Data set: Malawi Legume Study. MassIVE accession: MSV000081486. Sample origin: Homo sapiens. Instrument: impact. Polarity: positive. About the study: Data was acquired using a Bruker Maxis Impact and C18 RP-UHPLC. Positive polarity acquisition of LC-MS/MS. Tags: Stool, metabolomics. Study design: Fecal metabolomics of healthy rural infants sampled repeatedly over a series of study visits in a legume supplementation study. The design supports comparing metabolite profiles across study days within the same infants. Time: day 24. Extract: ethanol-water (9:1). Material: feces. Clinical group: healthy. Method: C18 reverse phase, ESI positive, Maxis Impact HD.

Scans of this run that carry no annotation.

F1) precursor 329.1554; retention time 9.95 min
mz,intensity
83.0106,11
90.9761,100
105.0025,13
107.9662,21
123.0395,19
125.9391,12
143.0098,22
157.9942,18
158.9541,13
159.9739,11
163.0003,13
170.9625,15
180.9682,13
184.0656,14
184.8937,16
191.0224,17
193.9947,13
197.0793,24
207.1277,17
208.9098,16
222.8632,12
255.1236,34
262.1148,16
263.0739,14
301.1744,18
327.1095,19
327.1896,47

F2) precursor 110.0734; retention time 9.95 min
mz,intensity
92.0499,7
108.5144,13
110.0726,100

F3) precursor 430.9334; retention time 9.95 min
mz,intensity
90.9775,34
123.0451,8
149.0835,6
150.1052,6
152.9605,5
158.9638,30
170.0393,5
184.8788,6
205.0712,6
213.9751,5
226.8547,4
226.9517,100
227.9522,4
245.0008,8
266.0702,5
267.1220,6
269.1367,6
289.0102,5
294.9967,5
414.3098,4
428.2048,4
428.2527,6
428.3042,15
428.3839,7
429.2311,14
429.2833,53
429.3227,17
429.3737,6

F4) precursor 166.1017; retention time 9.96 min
mz,intensity
83.0598,3
84.0431,5
84.0645,3
85.0452,3
123.0792,2
124.0881,100
125.0701,2
125.0892,7
148.0873,5
166.0981,97

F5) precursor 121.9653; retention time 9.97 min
mz,intensity
121.0724,7
121.9362,7
121.9654,100
122.0696,22
122.0977,73

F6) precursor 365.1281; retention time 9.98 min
mz,intensity
89.9887,8
90.9773,91
107.9658,10
121.0040,10
158.9641,55
162.9964,12
164.0004,7
169.0277,11
177.0938,8
191.1029,9
193.9925,11
195.9761,18
197.2270,11
226.9520,100
228.9601,8
235.0813,8
236.9936,10
240.0578,9
265.0282,11
265.0775,8
275.1708,12
305.2074,14
306.1322,9
307.1592,8
349.1043,7
363.0930,9
363.1278,12
363.2457,28

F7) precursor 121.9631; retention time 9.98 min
mz,intensity
80.9423,9
106.0647,19
121.9657,100

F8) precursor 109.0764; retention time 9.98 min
mz,intensity
88.0047,12
109.0760,100

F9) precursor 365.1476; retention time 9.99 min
mz,intensity
77.1024,7
90.9767,74
104.0057,6
137.0498,6
158.9652,28
159.9673,6
161.9737,8
163.0032,8
177.0916,8
179.0941,5
184.8883,6
195.9723,5
199.9934,4
218.9220,6
221.1189,5
223.0912,5
226.9495,100
227.9602,11
229.0031,9
230.9879,9
247.1844,9
258.0415,7
298.9687,6
307.1282,5
309.1722,8
363.0220,5
363.1809,23
363.2542,11

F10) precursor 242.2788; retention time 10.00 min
mz,intensity
85.0998,36
87.9755,51
106.9554,35
107.9689,75
126.0265,33
142.0785,65
151.9779,36
173.9858,100
187.1073,55
195.9678,98
203.1235,31
213.9912,45

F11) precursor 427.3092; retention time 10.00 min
mz,intensity
79.0561,8
86.9945,8
90.9782,7
100.1100,10
109.0980,12
146.9189,8
163.0009,8
181.0853,15
183.0602,15
189.0172,7
191.0160,16
211.0445,7
213.1300,11
226.9513,43
231.0599,7
233.0331,9
235.0876,7
235.1329,10
239.0937,7
258.0105,8
291.0791,7
295.1437,7
297.0704,7
311.1333,9
414.0171,8
425.1714,7
425.2126,30
427.3050,100

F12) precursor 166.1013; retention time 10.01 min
mz,intensity
84.0453,9
123.0935,2
124.0865,100
124.1417,3
125.0681,5
125.0871,6
148.0884,6
166.0977,81
